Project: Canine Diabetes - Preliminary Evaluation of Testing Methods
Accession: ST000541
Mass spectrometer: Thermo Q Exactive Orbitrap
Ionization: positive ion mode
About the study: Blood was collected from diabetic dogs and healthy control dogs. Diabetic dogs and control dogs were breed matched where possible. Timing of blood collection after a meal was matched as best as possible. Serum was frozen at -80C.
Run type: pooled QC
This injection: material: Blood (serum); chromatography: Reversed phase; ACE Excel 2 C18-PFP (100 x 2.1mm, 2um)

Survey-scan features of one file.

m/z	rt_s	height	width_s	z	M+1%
225.052	486	6.9e5	2	-	-
146.093	486	6.2e5	2	-	-
372.199	486	2.6e5	2	2	36
173.107	487	3.0e5	2	-	-
146.059	487	4.6e5	2	-	-
249.493	487	3.3e5	18	-	-
207.062	487	9.0e5	2	1	11
139.075	487	3.6e5	3	-	-
372.258	487	2.8e5	3	1	19
230.138	487	2.7e5	3	1	9
185.080	487	1.5e6	2	1	9
231.122	487	7.1e5	2	1	14
202.107	487	4.2e5	2	1	11
329.156	487	3.2e5	2	1	17
92.522	488	4.9e5	19	-	-
153.044	488	4.6e5	2	2	14
167.070	488	3.5e5	2	1	10
70.012	488	8.6e5	18	-	-
89.507	488	1.1e6	2	-	-
174.148	489	6.3e5	2	1	9
245.138	489	4.4e5	2	1	14
171.564	489	4.2e5	2	2	15
227.127	489	7.2e5	2	1	13
156.138	489	5.5e5	2	1	9
89.507	490	1.1e6	2	-	-
82.022	490	5.2e5	19	-	-
79.018	490	3.2e5	4	-	-
359.525	490	5.4e5	3	3	59
211.143	490	9.2e5	2	1	14
152.070	490	3.6e5	2	-	-
173.117	491	8.8e5	2	1	8
155.106	491	5.6e5	3	1	10
195.099	491	5.0e5	2	1	11
137.096	491	3.7e5	2	1	9
147.062	491	3.5e5	2	-	-
190.143	491	3.3e5	2	1	9
150.091	492	1.8e6	2	1	10
222.148	492	8.2e5	2	1	15
267.119	492	3.0e5	2	1	13
564.358	492	5.2e5	2	1	29
